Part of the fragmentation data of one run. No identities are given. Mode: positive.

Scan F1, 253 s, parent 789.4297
• 169.1055 — 11;
• 217.1136 — 14;
• 229.1348 — 100;
• 230.1400 — 19;
• 458.2331 — 15;
• 459.2466 — 10;
• 486.2340 — 12;
• 491.7453 — 10;
• 650.3466 — 15;
• 682.3396 — 10

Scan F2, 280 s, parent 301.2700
• 93.0121 — 11;
• 113.0315 — 15;
• 119.0199 — 10;
• 158.0710 — 17;
• 176.0909 — 14;
• 183.1531 — 12;
• 198.1018 — 14;
• 240.2125 — 100;
• 240.2621 — 17;
• 241.2170 — 18

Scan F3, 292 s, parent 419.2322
• 103.0203 — 12;
• 119.0502 — 11;
• 120.0590 — 24;
• 189.0085 — 30;
• 209.0191 — 10;
• 215.8928 — 12;
• 219.1535 — 18;
• 288.2744 — 11;
• 333.1610 — 13;
• 419.2319 — 100

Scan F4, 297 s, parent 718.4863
• 105.9187 — 7;
• 120.0460 — 10;
• 136.0476 — 9;
• 144.9341 — 7;
• 184.0508 — 38;
• 263.1849 — 7;
• 304.2706 — 100;
• 305.2729 — 23;
• 306.2787 — 10;
• 437.1897 — 15

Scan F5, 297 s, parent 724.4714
• 120.0460 — 11;
• 184.0506 — 30;
• 226.1338 — 8;
• 396.2152 — 9;
• 437.1849 — 100;
• 438.1893 — 43;
• 439.1964 — 21;
• 542.4856 — 9;
• 667.4825 — 10;
• 703.1269 — 8

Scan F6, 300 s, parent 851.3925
• 129.0724 — 11;
• 166.0767 — 7;
• 171.0874 — 7;
• 337.1754 — 7;
• 437.1867 — 100;
• 438.1877 — 32;
• 439.2022 — 11;
• 453.1820 — 8;
• 794.6055 — 8;
• 796.1152 — 7

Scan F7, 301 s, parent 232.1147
• 99.0130 — 12;
• 103.0182 — 12;
• 117.0276 — 14;
• 132.0473 — 15;
• 160.0505 — 30;
• 161.0546 — 13;
• 168.9021 — 13;
• 188.0481 — 100;
• 189.0582 — 12;
• 203.0688 — 12

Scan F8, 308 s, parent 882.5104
• 104.0740 — 14;
• 184.0504 — 22;
• 358.1539 — 6;
• 437.1839 — 13;
• 450.2866 — 7;
• 468.2996 — 100;
• 468.3899 — 8;
• 469.3059 — 31;
• 470.3057 — 11;
• 490.2963 — 11

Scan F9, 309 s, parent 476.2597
• 84.0151 — 15;
• 99.0071 — 16;
• 107.0552 — 14;
• 119.0547 — 100;
• 136.0604 — 29;
• 148.9834 — 14;
• 281.1229 — 21;
• 286.2291 — 17;
• 317.2371 — 19;
• 408.2034 — 15

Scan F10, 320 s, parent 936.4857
• 184.0497 — 18;
• 263.2216 — 24;
• 337.2618 — 100;
• 338.2652 — 18;
• 417.2328 — 17;
• 504.2652 — 36;
• 520.3334 — 27;
• 522.2780 — 57;
• 523.2807 — 33;
• 524.2833 — 13

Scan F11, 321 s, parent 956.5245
• 337.2592 — 58;
• 460.2766 — 28;
• 478.2856 — 100;
• 479.2839 — 25;
• 480.2977 — 20;
• 482.3123 — 35;
• 483.2417 — 18;
• 542.3146 — 100;
• 543.3204 — 21;
• 544.2602 — 29

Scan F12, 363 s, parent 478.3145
• 98.9911 — 18;
• 105.0382 — 15;
• 179.0287 — 13;
• 198.9811 — 13;
• 273.1397 — 13;
• 329.0882 — 19;
• 367.0038 — 18;
• 423.0692 — 37;
• 434.2595 — 14;
• 478.3155 — 100

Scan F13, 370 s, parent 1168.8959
• 184.0506 — 60;
• 185.0536 — 7;
• 703.5715 — 100;
• 704.3183 — 4;
• 704.5748 — 29;
• 705.5807 — 11;
• 725.5516 — 9;
• 726.5626 — 5;
• 733.5529 — 4;
• 734.5530 — 5

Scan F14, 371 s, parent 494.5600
• 104.0731 — 7;
• 121.0730 — 4;
• 154.9887 — 6;
• 184.0535 — 10;
• 242.2650 — 6;
• 270.3022 — 6;
• 271.3097 — 4;
• 320.3186 — 5;
• 339.2838 — 6;
• 494.5592 — 100

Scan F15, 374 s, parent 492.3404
• 98.9486 — 24;
• 255.9995 — 54;
• 257.9978 — 33;
• 320.3192 — 100;
• 321.3238 — 24;
• 338.3312 — 49;
• 339.3328 — 17;
• 418.2972 — 24;
• 474.3239 — 16;
• 492.3382 — 14

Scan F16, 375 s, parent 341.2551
• 81.0306 — 15;
• 104.9977 — 13;
• 107.0535 — 16;
• 119.0533 — 25;
• 139.0629 — 16;
• 184.0576 — 13;
• 246.1779 — 14;
• 264.2496 — 21;
• 324.3660 — 15;
• 341.2523 — 100

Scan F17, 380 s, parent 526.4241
• 89.0218 — 32;
• 133.0561 — 100;
• 177.0868 — 32;
• 184.0505 — 44;
• 327.1904 — 45;
• 328.1931 — 21;
• 339.2733 — 26;
• 340.2850 — 23;
• 523.5939 — 42;
• 524.6001 — 21

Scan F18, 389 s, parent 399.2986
• 91.0166 — 8;
• 152.1723 — 9;
• 153.0246 — 8;
• 223.1508 — 8;
• 229.1844 — 8;
• 243.2326 — 9;
• 264.2405 — 8;
• 311.2789 — 16;
• 312.2851 — 13;
• 399.2999 — 100

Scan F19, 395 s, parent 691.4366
• 184.0508 — 100;
• 185.0551 — 11;
• 251.0741 — 17;
• 252.0762 — 7;
• 269.0876 — 25;
• 270.0906 — 8;
• 688.3989 — 10;
• 688.4792 — 9;
• 689.4771 — 10;
• 691.4366 — 75

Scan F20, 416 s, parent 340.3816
• 80.9070 — 5;
• 131.0471 — 5;
• 150.0359 — 5;
• 207.0658 — 6;
• 237.0948 — 5;
• 256.0983 — 5;
• 296.1338 — 12;
• 297.1403 — 6;
• 306.8733 — 5;
• 340.3824 — 100

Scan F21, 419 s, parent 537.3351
• 149.0338 — 19;
• 167.0429 — 19;
• 193.0279 — 16;
• 195.0457 — 17;
• 213.0547 — 50;
• 236.1106 — 16;
• 282.2616 — 32;
• 477.3094 — 26;
• 535.3157 — 27;
• 537.3361 — 100

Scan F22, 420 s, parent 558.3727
• 204.1213 — 16;
• 237.0560 — 31;
• 239.0726 — 41;
• 280.0670 — 17;
• 336.1270 — 18;
• 392.2676 — 21;
• 428.2348 — 23;
• 446.2417 — 52;
• 448.2628 — 35;
• 558.3753 — 100

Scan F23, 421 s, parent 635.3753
• 205.0655 — 28;
• 211.0776 — 27;
• 251.0747 — 65;
• 252.0810 — 31;
• 269.0855 — 31;
• 320.1378 — 18;
• 325.1533 — 23;
• 575.3512 — 31;
• 632.4173 — 19;
• 635.3754 — 100

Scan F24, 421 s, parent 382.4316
• 81.0325 — 6;
• 86.0250 — 5;
• 93.0313 — 5;
• 97.0677 — 6;
• 109.0694 — 9;
• 173.1092 — 6;
• 199.1472 — 5;
• 295.1678 — 5;
• 296.3200 — 5;
• 382.4323 — 100

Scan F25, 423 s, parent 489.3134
• 107.0494 — 7;
• 153.0666 — 4;
• 225.0578 — 6;
• 265.0519 — 7;
• 272.1393 — 4;
• 377.1849 — 60;
• 378.1895 — 16;
• 379.1870 — 7;
• 487.3723 — 5;
• 489.3151 — 100

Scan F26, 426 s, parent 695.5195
• 184.0511 — 17;
• 256.1158 — 12;
• 274.1287 — 14;
• 292.1389 — 12;
• 302.1234 — 13;
• 320.1365 — 100;
• 321.1393 — 19;
• 376.2000 — 7;
• 394.2153 — 8;
• 506.3372 — 7

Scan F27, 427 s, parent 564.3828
• 258.1185 — 58;
• 280.1005 — 39;
• 282.2646 — 66;
• 290.1238 — 36;
• 310.2946 — 48;
• 370.2473 — 44;
• 392.2281 — 81;
• 482.3759 — 68;
• 504.3597 — 59;
• 564.3826 — 100

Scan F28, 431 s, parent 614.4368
• 178.1017 — 5;
• 239.0725 — 5;
• 276.1101 — 6;
• 277.1111 — 7;
• 278.1142 — 6;
• 372.1657 — 4;
• 390.1802 — 8;
• 502.3091 — 29;
• 503.3087 — 8;
• 614.4357 — 100

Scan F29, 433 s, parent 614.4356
• 191.0838 — 5;
• 276.1068 — 5;
• 277.1162 — 5;
• 372.1638 — 5;
• 390.1797 — 6;
• 446.2430 — 5;
• 502.3067 — 27;
• 503.3124 — 13;
• 504.3165 — 5;
• 614.4350 — 100

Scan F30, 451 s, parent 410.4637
• 109.0677 — 5;
• 127.0852 — 2;
• 137.0349 — 3;
• 185.1592 — 2;
• 186.1996 — 4;
• 214.2355 — 3;
• 254.2406 — 3;
• 301.1230 — 3;
• 408.3036 — 2;
• 410.4632 — 100

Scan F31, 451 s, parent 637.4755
• 223.1236 — 100;
• 269.1354 — 55;
• 353.2000 — 58;
• 363.2523 — 44;
• 381.2621 — 56;
• 423.2794 — 80;
• 465.3226 — 58;
• 553.4197 — 50;
• 554.4174 — 52;
• 577.4537 — 42

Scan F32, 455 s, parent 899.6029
• 86.0586 — 64;
• 133.0544 — 51;
• 184.0484 — 60;
• 219.1524 — 80;
• 367.0954 — 46;
• 407.1796 — 41;
• 423.1902 — 65;
• 626.5228 — 39;
• 840.6047 — 38;
• 899.5980 — 100

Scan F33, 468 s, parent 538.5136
• 114.0377 — 14;
• 184.0479 — 22;
• 252.2473 — 33;
• 264.1626 — 15;
• 264.2533 — 100;
• 264.9095 — 16;
• 265.2534 — 24;
• 283.2665 — 25;
• 360.3276 — 15;
• 536.5831 — 19

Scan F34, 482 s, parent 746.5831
• 110.0355 — 8;
• 125.9126 — 8;
• 129.0693 — 9;
• 184.0473 — 100;
• 249.1039 — 9;
• 430.8513 — 8;
• 444.8150 — 9;
• 510.3555 — 8;
• 605.5276 — 10;
• 746.5844 — 10

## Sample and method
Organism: Homo sapiens
Acquired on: maXis
Study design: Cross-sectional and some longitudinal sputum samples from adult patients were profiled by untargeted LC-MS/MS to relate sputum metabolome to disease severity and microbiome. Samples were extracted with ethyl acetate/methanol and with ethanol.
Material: sputum
Method: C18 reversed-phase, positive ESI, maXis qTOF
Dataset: Cross Sectional CF Sputum Samples
Tags: cystic fibrosis, sputum
